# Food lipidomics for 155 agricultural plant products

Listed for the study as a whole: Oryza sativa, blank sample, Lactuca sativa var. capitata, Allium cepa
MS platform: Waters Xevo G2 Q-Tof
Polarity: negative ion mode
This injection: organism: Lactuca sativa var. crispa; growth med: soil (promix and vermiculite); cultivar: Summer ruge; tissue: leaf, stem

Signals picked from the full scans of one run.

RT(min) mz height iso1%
10.42 758.461 2.6e2 -
10.42 106.043 1.8e2 -
10.42 110.044 1.8e2 -
10.42 675.708 2.1e2 -
10.44 670.444 2.0e2 -
10.44 815.439 1.7e2 -
10.45 142.883 4.1e2 -
10.45 136.051 2.2e2 -
10.45 938.537 3.0e2 -
10.45 142.888 2.3e2 -
10.45 757.456 1.7e2 -
10.46 753.412 2.0e2 -
10.46 937.540 1.8e2 -
10.46 231.931 1.7e2 -
10.47 697.486 3.9e2 -
10.47 674.495 1.8e2 -
10.48 793.423 4.1e2 -
10.48 951.511 1.6e2 -
10.48 320.720 2.4e2 -
10.48 729.418 2.1e2 -
10.48 123.057 2.0e2 -
10.49 197.807 3.4e2 -
10.49 758.448 2.5e2 -
10.49 791.419 1.8e2 -
10.49 137.036 1.8e2 -
10.50 756.438 4.1e2 -
10.50 673.464 2.6e2 -
10.50 485.280 1.9e2 -
10.50 231.934 1.7e2 -
10.50 778.433 1.6e2 -
10.50 320.715 3.1e2 -
10.51 697.483 3.9e2 -
10.51 109.043 4.6e2 -
10.51 939.519 2.8e2 -
10.51 780.440 2.8e2 -
10.52 694.453 5.1e2 -
10.52 146.968 2.9e2 -
10.53 123.057 2.9e2 -
10.53 144.883 3.2e2 -
10.54 197.810 3.4e2 -
10.55 120.059 1.7e2 -
10.55 137.039 2.1e2 -
10.55 320.712 3.0e2 -
10.56 670.457 2.5e2 -
10.56 485.288 1.9e2 -
10.56 322.716 2.9e2 -
10.56 127.052 2.2e2 -
10.56 793.430 1.7e2 -
10.57 938.547 1.8e2 -
10.57 150.066 3.0e2 -
10.57 181.941 2.0e2 -
10.57 815.410 1.6e2 -
10.57 112.999 5.2e2 -
10.58 937.526 2.7e2 -
10.58 673.473 2.7e2 -
10.58 137.010 1.9e2 -
10.59 106.041 3.4e2 -
10.59 123.058 2.8e2 -
10.59 124.051 2.0e2 -
10.60 691.436 3.1e2 -
10.60 697.486 4.4e2 -
10.60 758.477 3.4e2 -
10.61 756.437 2.3e2 -
10.61 754.441 1.8e2 -
10.61 197.803 1.5e2 -
10.61 672.471 6.1e2 -
10.61 694.450 5.0e2 -
10.61 939.522 3.5e2 -
10.61 136.053 1.9e2 -
10.62 758.456 2.6e2 -
10.62 485.283 1.7e2 -
10.62 696.469 6.4e2 -
10.62 670.452 3.2e2 -
10.62 150.068 1.5e2 -
10.63 288.756 1.7e2 -
10.63 769.445 2.4e2 -
10.63 753.412 1.6e2 -
10.64 694.467 4.9e2 -
10.64 142.884 2.8e2 -
10.64 673.492 1.6e2 -
10.64 691.425 2.6e2 -
10.65 320.718 2.7e2 -
10.65 221.841 1.6e2 -
10.66 144.884 2.7e2 -
10.66 698.485 2.1e2 -
10.66 939.547 1.9e2 -
10.66 106.043 2.6e2 -
10.67 691.432 2.3e2 -
10.67 814.402 2.3e2 -
10.67 938.537 1.7e2 -
10.68 697.475 3.6e2 -
10.68 146.967 2.7e2 -
10.69 120.055 3.1e2 -
10.69 793.443 2.3e2 -
10.69 734.470 1.9e2 -
10.69 670.442 2.5e2 -
10.69 197.807 2.2e2 -
10.69 127.049 2.0e2 -
10.69 195.815 3.6e2 -
10.69 123.058 2.8e2 -
10.70 674.486 2.1e2 -
10.71 780.456 3.0e2 -
10.71 937.538 2.3e2 -
10.71 694.447 4.1e2 -
10.72 673.486 4.4e2 -
10.72 187.945 1.9e2 -
10.72 780.438 1.7e2 -
10.73 144.880 2.8e2 -
10.73 199.805 1.9e2 -
10.73 133.045 1.5e2 -
10.74 698.499 1.8e2 -
10.74 139.051 1.6e2 -
10.74 123.054 2.0e2 -
10.74 691.426 2.0e2 -
10.75 146.964 3.6e2 -
10.75 150.068 3.1e2 -
10.75 778.441 2.6e2 -
10.75 139.006 2.2e2 -
10.75 699.494 1.5e2 -
10.75 669.448 6.2e2 47
10.75 756.431 2.4e2 -
10.75 106.042 2.1e2 -
10.75 138.020 1.8e2 -
10.75 124.050 1.7e2 -
10.76 758.458 3.0e2 -
10.76 144.880 3.4e2 -
10.76 197.807 1.7e2 -
10.76 729.431 1.7e2 -
10.76 134.039 1.6e2 -
10.77 739.458 2.0e2 -
10.78 763.462 1.5e2 -
10.78 148.052 1.5e2 -
10.79 144.883 2.6e2 -
10.79 485.280 3.6e2 -
10.79 691.443 3.0e2 -
10.79 732.447 1.6e2 -
10.80 137.012 2.0e2 -
10.80 697.482 3.6e2 -
10.81 124.055 2.5e2 -
10.81 106.039 2.3e2 -
10.81 320.718 3.0e2 -
10.81 144.878 2.1e2 -
10.81 121.033 2.3e2 -
10.83 691.430 3.4e2 -
10.83 673.472 3.1e2 -
10.83 142.881 3.1e2 -
10.83 182.841 2.5e2 -
10.83 130.041 1.8e2 -
10.84 756.455 2.5e2 -
10.84 674.490 1.5e2 -
10.85 139.007 1.6e2 -
10.86 697.486 4.3e2 -
10.86 753.415 2.1e2 -
10.86 134.035 1.7e2 -
10.86 739.459 1.6e2 -
10.87 144.881 3.6e2 -
10.87 761.446 2.3e2 -
10.87 106.044 1.6e2 -
10.88 182.834 2.4e2 -
10.89 951.521 2.6e2 -
10.89 758.459 1.8e2 -
10.89 793.441 2.2e2 -
10.91 670.462 2.8e2 -
10.91 732.458 1.6e2 -
10.91 146.966 2.7e2 -
10.92 138.019 1.8e2 -
10.92 216.916 1.7e2 -
10.92 320.721 2.0e2 -
10.92 106.038 1.9e2 -
10.92 692.445 1.9e2 -
10.92 937.539 1.7e2 -
10.93 485.279 1.8e2 -
10.95 146.879 2.5e2 -
10.95 322.714 2.4e2 -
10.95 197.812 2.2e2 -
10.96 113.038 3.3e2 -
10.96 670.460 3.1e2 -
10.96 697.477 3.9e2 57
10.96 106.041 2.5e2 -
10.96 195.811 2.1e2 -
10.96 729.415 1.5e2 -
10.96 187.944 2.2e2 -
10.97 755.428 2.2e2 -
10.99 669.444 5.0e2 -
10.99 691.427 4.8e2 -
10.99 144.882 3.6e2 -
10.99 938.544 2.5e2 -
10.99 106.044 3.3e2 -
10.99 873.358 1.7e2 -
11.00 673.481 3.8e2 -
11.00 729.427 1.6e2 -
11.00 113.000 2.5e2 -
11.01 692.440 2.4e2 -
11.03 696.471 5.9e2 -
11.03 162.843 2.4e2 -
11.03 219.846 1.9e2 -
11.03 139.003 1.5e2 -
11.03 691.435 4.2e2 -
11.03 756.440 2.4e2 -
11.04 734.471 2.4e2 -
11.05 142.881 2.6e2 -
11.05 670.466 2.2e2 -
11.06 134.035 2.2e2 -
11.07 669.457 5.5e2 -
11.07 181.936 1.5e2 -
11.07 694.456 5.4e2 -
11.07 673.461 1.6e2 -
11.07 769.412 2.9e2 -
11.07 146.880 2.2e2 -
11.09 197.805 4.1e2 -
11.09 123.055 4.1e2 -
11.09 320.714 5.3e2 -
11.09 182.837 2.3e2 -
11.09 485.285 2.2e2 -
11.09 780.446 2.0e2 -
11.09 734.457 1.6e2 -
11.10 146.969 3.2e2 -
11.10 107.025 1.9e2 -
11.10 324.714 1.6e2 -
11.11 187.945 5.7e2 -
11.11 142.886 3.0e2 -
11.11 127.049 3.6e2 -
11.11 144.883 3.6e2 -
11.12 697.479 4.5e2 -
11.12 180.836 5.4e2 -
11.13 134.034 3.0e2 -
11.13 320.720 2.2e2 -
11.14 672.467 6.9e2 -
11.14 670.442 3.0e2 -
11.15 106.043 2.4e2 -
11.15 124.052 3.7e2 -
11.17 727.410 1.7e2 -
11.17 130.041 1.7e2 -
11.17 136.050 5.0e2 -
11.17 197.809 3.1e2 -
11.17 110.045 1.7e2 -
11.18 123.059 3.0e2 -
11.18 694.472 2.4e2 -
11.18 144.882 4.0e2 -
11.19 670.461 2.4e2 -
11.20 139.007 2.0e2 -
11.20 696.469 5.5e2 -
11.20 673.467 2.9e2 -
11.20 937.523 2.3e2 -
11.20 121.039 1.6e2 -
11.20 110.038 3.3e2 -
11.20 322.715 2.6e2 -
11.21 231.934 4.2e2 -
11.22 142.885 2.6e2 -
11.22 130.045 2.1e2 -
11.22 320.719 3.4e2 -
11.22 146.962 1.6e2 -
11.22 182.836 1.7e2 -
11.22 199.801 1.7e2 -
11.23 322.719 3.9e2 -
11.23 691.435 3.5e2 -
11.23 791.411 1.9e2 -
11.23 120.057 1.6e2 -
11.24 144.885 2.7e2 -
11.24 672.472 6.8e2 -
11.25 195.811 1.5e2 -
11.25 124.052 1.6e2 -
11.26 219.845 2.0e2 -
11.26 123.056 1.9e2 -
11.26 754.424 1.7e2 -
11.27 756.443 4.8e2 -
11.27 793.425 2.6e2 -
11.27 182.840 2.3e2 -
11.27 698.468 2.2e2 -
11.27 937.536 2.1e2 -
11.27 130.040 1.8e2 -
11.28 112.998 4.2e2 -
11.28 699.487 2.1e2 -
11.28 106.039 1.6e2 -
11.29 697.478 4.4e2 -
11.30 780.439 3.5e2 -
11.30 130.039 1.8e2 -
11.31 670.444 3.5e2 -
11.32 197.809 2.6e2 -
11.32 106.043 1.6e2 -
11.32 694.454 6.1e2 -
11.32 123.058 2.6e2 -
11.32 739.445 2.2e2 -
11.32 133.038 1.6e2 -
11.32 769.439 1.6e2 -
11.33 729.424 2.6e2 -
11.34 696.481 4.8e2 -
11.34 322.714 3.9e2 -
11.34 937.539 2.8e2 -
11.34 758.457 2.0e2 -
11.34 672.474 5.5e2 -
11.35 112.999 2.4e2 -
11.35 791.435 1.7e2 -
11.35 123.055 3.6e2 -
11.35 144.881 3.4e2 -
11.35 670.461 3.2e2 -
11.35 187.940 2.5e2 -
11.35 951.498 1.5e2 -
11.36 759.462 1.9e2 -
11.37 691.436 4.8e2 -
11.37 673.488 1.9e2 -
11.37 320.714 1.9e2 -
11.38 734.463 3.5e2 -
11.38 195.809 2.3e2 -
11.38 124.052 1.6e2 -
11.38 696.471 6.2e2 -
11.38 197.807 1.7e2 -
11.38 938.544 1.6e2 -
11.39 146.968 3.3e2 -
11.39 146.883 1.8e2 -
11.40 107.025 1.6e2 -
11.40 694.466 4.9e2 -
11.40 134.035 1.7e2 -
11.41 755.446 3.0e2 -
11.41 127.051 2.0e2 -
11.41 697.481 4.5e2 -
11.42 136.054 1.6e2 -
11.42 320.717 3.6e2 -
11.43 146.963 2.4e2 -
11.43 182.839 1.7e2 -
11.43 187.943 1.8e2 -
11.43 672.468 6.7e2 -
11.45 110.030 3.3e2 -
11.45 673.476 2.5e2 -
11.45 670.449 3.3e2 -
11.45 197.809 2.0e2 -
11.46 195.813 2.4e2 -
11.46 734.467 1.9e2 -
11.46 199.807 1.6e2 -
11.46 106.042 2.1e2 -
11.46 731.429 1.6e2 -
11.46 123.056 2.1e2 -
11.47 698.484 1.8e2 -
11.48 124.051 3.2e2 -
11.48 694.453 4.0e2 -
11.48 187.941 2.1e2 -
11.48 146.040 1.8e2 -
11.49 160.844 3.6e2 -
11.49 139.050 1.6e2 -
11.50 162.840 1.6e2 -
11.50 791.415 3.0e2 -
11.50 952.503 1.6e2 -
11.51 937.539 2.0e2 54
11.52 734.454 2.9e2 -
11.52 938.518 1.8e2 -
11.53 144.881 2.9e2 -
11.53 951.509 2.5e2 -
11.53 739.455 2.0e2 -
11.53 692.440 1.6e2 -
11.53 322.714 3.9e2 -
11.53 756.448 2.4e2 -
11.53 324.714 1.8e2 -
11.54 106.045 2.3e2 -
11.54 224.903 1.6e2 -
11.54 669.453 6.2e2 -
11.54 123.054 1.7e2 -
11.55 734.445 4.1e2 -
11.55 729.409 1.7e2 -
11.55 691.431 2.5e2 -
11.55 187.943 2.3e2 -
11.56 763.457 2.6e2 -
11.56 197.805 2.1e2 -
11.56 129.017 1.7e2 -
11.56 694.448 4.5e2 -
11.56 322.710 3.2e2 -
11.56 142.886 2.3e2 -
11.57 134.036 2.0e2 -
11.58 673.482 6.0e2 -
11.58 672.471 6.0e2 -
11.58 286.757 2.4e2 -
11.59 157.933 1.8e2 -
11.59 139.052 1.8e2 -
11.60 758.458 2.2e2 -
11.60 182.838 1.7e2 -
11.60 139.007 2.9e2 -
11.60 673.472 2.6e2 -
11.60 136.053 1.9e2 -
11.60 197.814 1.9e2 -
11.61 123.058 3.0e2 -
11.61 187.940 2.7e2 -
11.62 182.840 1.5e2 -
11.62 756.453 2.9e2 -
11.62 753.414 2.4e2 -
11.63 780.466 1.9e2 -
11.63 142.885 2.0e2 -
11.63 794.443 1.9e2 -
11.63 729.421 1.7e2 -
11.64 197.809 2.0e2 -
11.64 691.441 1.9e2 -
11.64 322.716 2.2e2 -
11.64 758.460 1.8e2 -
11.65 106.041 2.2e2 -
11.65 696.471 6.5e2 -
11.65 144.884 3.1e2 -
11.66 694.454 5.6e2 -
11.66 673.480 2.8e2 -
11.66 485.273 2.5e2 -
11.66 791.425 2.1e2 -
11.66 124.054 3.6e2 -
11.66 288.756 2.3e2 -
